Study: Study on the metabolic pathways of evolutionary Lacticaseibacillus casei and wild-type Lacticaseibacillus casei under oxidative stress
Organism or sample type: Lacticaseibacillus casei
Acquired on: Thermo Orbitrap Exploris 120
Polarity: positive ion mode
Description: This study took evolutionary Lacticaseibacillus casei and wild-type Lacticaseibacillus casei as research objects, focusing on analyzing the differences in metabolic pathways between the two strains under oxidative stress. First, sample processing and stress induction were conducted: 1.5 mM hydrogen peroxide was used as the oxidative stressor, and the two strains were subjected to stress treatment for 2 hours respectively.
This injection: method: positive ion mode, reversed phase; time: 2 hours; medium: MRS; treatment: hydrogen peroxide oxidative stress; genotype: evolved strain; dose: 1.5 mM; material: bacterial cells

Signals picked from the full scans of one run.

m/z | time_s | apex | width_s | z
535.7957 | 209 | 2.8e6 | 2 | 2
408.2493 | 209 | 2.3e6 | 2 | -
358.2436 | 209 | 1.4e7 | 2 | 1
341.2170 | 209 | 5.6e6 | 2 | 1
386.2748 | 209 | 4.1e6 | 2 | 1
468.2453 | 209 | 4.0e6 | 2 | 1
169.0760 | 209 | 2.3e6 | 2 | -
284.1856 | 209 | 2.0e6 | 2 | 2
461.2868 | 210 | 8.4e6 | 4 | -
636.2703 | 210 | 6.4e6 | 4 | 1
116.0706 | 210 | 5.1e6 | 3 | -
723.3312 | 210 | 4.7e6 | 3 | 1
423.7262 | 210 | 2.7e6 | 2 | 2
537.8126 | 210 | 2.6e6 | 2 | 2
369.7053 | 210 | 4.7e6 | 3 | 2
536.3277 | 210 | 3.4e6 | 3 | 1
470.2967 | 210 | 2.6e6 | 3 | 1
537.2309 | 210 | 2.0e6 | 2 | -
397.2082 | 210 | 1.3e7 | 2 | 1
330.2387 | 210 | 9.6e6 | 3 | -
302.1500 | 210 | 6.0e6 | 4 | -
430.7112 | 210 | 3.1e6 | 3 | 2
484.3132 | 210 | 2.4e6 | 2 | 1
100.0757 | 211 | 1.2e7 | 2 | -
322.1762 | 211 | 7.5e6 | 2 | 1
372.1766 | 211 | 6.9e6 | 2 | 1
442.2649 | 211 | 6.2e6 | 3 | 1
860.4150 | 211 | 4.7e6 | 3 | 1
582.8222 | 211 | 4.1e6 | 4 | 2
676.3303 | 211 | 3.9e6 | 2 | 1
339.2025 | 211 | 3.7e6 | 3 | 2
462.2908 | 211 | 3.2e6 | 3 | 1
336.1917 | 211 | 2.7e6 | 2 | -
324.1975 | 211 | 2.5e6 | 3 | -
387.2606 | 211 | 2.3e6 | 2 | -
328.1867 | 211 | 2.2e6 | 2 | -
489.2718 | 211 | 2.0e6 | 2 | -
568.8370 | 211 | 1.8e6 | 2 | -
632.3140 | 211 | 1.2e7 | 2 | 1
894.4682 | 211 | 1.2e7 | 3 | 2
382.7188 | 211 | 2.8e6 | 3 | -
425.2392 | 211 | 2.5e6 | 2 | -
764.4305 | 211 | 1.4e7 | 2 | 1
359.2289 | 211 | 6.2e6 | 6 | 1
417.2132 | 211 | 4.5e6 | 3 | 1
635.3404 | 212 | 1.1e7 | 4 | 1
497.2358 | 212 | 3.5e6 | 2 | 1
261.6573 | 212 | 3.4e6 | 2 | 2
550.2510 | 212 | 2.4e6 | 2 | -
596.6477 | 212 | 2.0e6 | 3 | 3
785.8851 | 212 | 1.9e6 | 2 | 2
332.2180 | 212 | 1.3e7 | 4 | 1
360.2129 | 212 | 8.4e6 | 4 | 1
342.2387 | 212 | 6.2e6 | 2 | 1
553.2982 | 212 | 4.1e6 | 2 | -
373.2446 | 212 | 3.6e6 | 5 | 1
394.1974 | 212 | 2.1e6 | 3 | -
638.8306 | 212 | 1.0e7 | 2 | 2
330.1736 | 212 | 8.7e6 | 2 | 2
628.3665 | 212 | 5.9e6 | 2 | 1
332.8716 | 212 | 3.1e6 | 2 | 3
659.3402 | 212 | 8.2e6 | 3 | 1
698.3596 | 212 | 5.2e6 | 2 | 2
633.8203 | 212 | 3.3e6 | 2 | 2
580.3535 | 212 | 2.5e6 | 3 | 1
591.3153 | 212 | 2.4e6 | 3 | 3
886.4705 | 213 | 1.2e7 | 3 | 2
346.2336 | 213 | 6.2e6 | 4 | 1
545.7981 | 213 | 2.4e6 | 2 | 2
377.2289 | 213 | 2.4e6 | 2 | 2
416.2277 | 213 | 2.2e6 | 3 | -
368.1605 | 213 | 2.0e6 | 2 | -
491.2499 | 213 | 1.4e7 | 3 | 1
430.3009 | 213 | 7.1e6 | 2 | 1
344.2544 | 213 | 4.3e6 | 2 | 1
209.1283 | 213 | 2.3e6 | 3 | -
407.2258 | 213 | 1.9e6 | 2 | 1
219.1127 | 213 | 6.5e6 | 2 | 1
485.2602 | 213 | 3.6e6 | 2 | 1
294.6788 | 213 | 2.1e6 | 2 | 2
768.3888 | 213 | 1.0e7 | 2 | 2
821.3863 | 213 | 2.9e6 | 2 | 1
411.1970 | 213 | 2.5e6 | 3 | 2
475.2399 | 213 | 2.3e6 | 3 | -
160.0968 | 213 | 2.2e6 | 2 | -
473.2796 | 213 | 2.1e6 | 4 | -
433.2444 | 214 | 1.3e7 | 2 | 1
374.2286 | 214 | 1.1e7 | 3 | 1
486.2909 | 214 | 9.3e6 | 3 | 1
592.7827 | 214 | 3.1e6 | 2 | 2
277.1546 | 214 | 3.1e6 | 2 | -
776.3460 | 214 | 2.9e6 | 2 | 1
231.1702 | 214 | 6.5e6 | 3 | 1
541.2620 | 214 | 3.4e6 | 2 | 1
393.2124 | 214 | 3.0e6 | 2 | 1
279.1161 | 214 | 1.9e6 | 2 | -
773.9158 | 214 | 5.6e6 | 2 | 2
469.2644 | 214 | 4.8e6 | 3 | 1
686.4000 | 214 | 2.4e6 | 2 | 1
686.8648 | 214 | 2.2e6 | 4 | -
675.3557 | 214 | 1.9e6 | 4 | 2
753.3791 | 214 | 1.9e6 | 2 | -
669.8489 | 215 | 1.1e7 | 2 | 2
773.3832 | 215 | 2.3e6 | 3 | -
440.2501 | 215 | 1.8e6 | 2 | -
657.2516 | 215 | 1.2e7 | 3 | 1
183.0916 | 215 | 5.9e6 | 2 | 1
419.2285 | 215 | 4.1e6 | 3 | -
482.2973 | 215 | 3.3e6 | 2 | -
493.2295 | 215 | 2.4e6 | 2 | -
527.3191 | 215 | 2.3e6 | 2 | -
625.2834 | 215 | 2.4e6 | 2 | 1
321.1265 | 215 | 2.2e6 | 2 | -
463.1822 | 215 | 2.1e6 | 4 | -
376.2228 | 215 | 1.9e6 | 3 | -
338.2129 | 216 | 3.5e6 | 3 | -
451.2515 | 216 | 3.1e6 | 2 | 1
100.0757 | 216 | 1.4e7 | 5 | -
732.3928 | 216 | 1.2e7 | 2 | 1
366.6998 | 216 | 1.0e7 | 2 | 2
474.3271 | 216 | 7.5e6 | 2 | 1
838.4457 | 216 | 6.6e6 | 3 | 1
340.1866 | 216 | 4.3e6 | 6 | 1
480.2452 | 216 | 3.6e6 | 2 | 1
490.2659 | 216 | 3.2e6 | 2 | -
301.1287 | 216 | 1.9e6 | 2 | 2
111.0202 | 216 | 5.4e6 | 12 | -
585.2880 | 216 | 3.8e6 | 3 | 1
72.0421 | 216 | 2.7e6 | 1 | -
636.3152 | 216 | 2.2e6 | 3 | 2
393.2244 | 217 | 6.1e6 | 2 | 1
738.4034 | 217 | 3.7e6 | 3 | 1
605.2932 | 217 | 2.5e6 | 2 | 1
530.3174 | 217 | 1.3e7 | 3 | 1
513.2901 | 217 | 7.7e6 | 2 | -
572.2875 | 217 | 5.8e6 | 3 | 2
70.1506 | 217 | 5.3e6 | 2 | -
364.2230 | 217 | 4.0e6 | 2 | 1
72.1540 | 217 | 3.8e6 | 1 | -
413.2382 | 217 | 2.5e6 | 4 | -
343.1395 | 217 | 2.5e6 | 2 | 2
669.3090 | 217 | 1.9e6 | 2 | -
344.1403 | 217 | 1.8e6 | 2 | 2
160.0967 | 218 | 9.6e6 | 2 | 1
324.6935 | 218 | 2.6e6 | 3 | 2
886.5222 | 218 | 2.0e6 | 2 | 1
435.2508 | 218 | 6.0e6 | 3 | 2
504.7892 | 218 | 3.1e6 | 2 | 2
114.0913 | 218 | 2.8e6 | 2 | -
443.7644 | 218 | 2.1e6 | 3 | 2
562.2874 | 218 | 1.9e6 | 3 | -
357.2144 | 218 | 7.3e6 | 2 | 2
483.2868 | 218 | 4.0e6 | 6 | 2
603.3141 | 218 | 3.9e6 | 3 | 1
568.7653 | 218 | 3.3e6 | 2 | 2
174.1124 | 218 | 3.2e6 | 2 | -
76.9334 | 218 | 2.5e6 | 2 | -
324.1427 | 218 | 1.9e6 | 2 | -
518.3534 | 219 | 8.4e6 | 2 | 1
629.3146 | 219 | 3.6e6 | 2 | 1
885.4635 | 219 | 3.5e6 | 3 | 2
495.2776 | 219 | 3.3e6 | 3 | -
617.3333 | 219 | 2.8e6 | 2 | 1
323.1421 | 219 | 2.5e6 | 2 | 2
75.0422 | 219 | 2.3e6 | 1 | -
524.3441 | 219 | 2.2e6 | 3 | 1
621.3350 | 219 | 9.3e6 | 3 | 2
70.7132 | 219 | 2.6e6 | 2 | -
620.2930 | 219 | 2.5e6 | 2 | -
318.1815 | 219 | 2.2e6 | 2 | -
350.2075 | 219 | 2.1e6 | 6 | -
76.9343 | 219 | 1.0e7 | 2 | -
336.1918 | 219 | 8.9e6 | 4 | 1
465.7773 | 219 | 4.2e6 | 3 | 2
75.0425 | 219 | 4.0e6 | 1 | -
413.2758 | 219 | 2.8e6 | 2 | 1
365.1523 | 219 | 2.7e6 | 2 | 2
930.5478 | 219 | 2.1e6 | 3 | 1
501.2687 | 219 | 2.0e6 | 2 | 2
355.2200 | 219 | 1.3e7 | 2 | 2
557.3168 | 219 | 1.2e7 | 2 | 1
457.2644 | 219 | 1.2e7 | 3 | 2
659.3408 | 219 | 5.0e6 | 2 | 1
349.1845 | 219 | 4.3e6 | 2 | 2
357.6978 | 219 | 4.0e6 | 2 | 2
77.0458 | 219 | 3.3e6 | 2 | -
330.1737 | 219 | 2.9e6 | 2 | 2
366.2022 | 219 | 2.7e6 | 4 | -
579.2996 | 219 | 2.3e6 | 2 | -
415.7107 | 219 | 2.3e6 | 2 | 2
364.6492 | 219 | 2.3e6 | 2 | -
366.1534 | 219 | 2.1e6 | 2 | 2
602.3748 | 219 | 2.1e6 | 2 | -
618.2599 | 220 | 3.4e6 | 4 | 1
553.2798 | 220 | 2.1e6 | 3 | 2
70.5982 | 220 | 2.1e6 | 1 | -
72.4904 | 220 | 1.4e7 | 1 | -
752.9222 | 220 | 1.1e7 | 3 | 2
394.1974 | 220 | 5.5e6 | 3 | 1
72.6019 | 220 | 4.0e6 | 1 | -
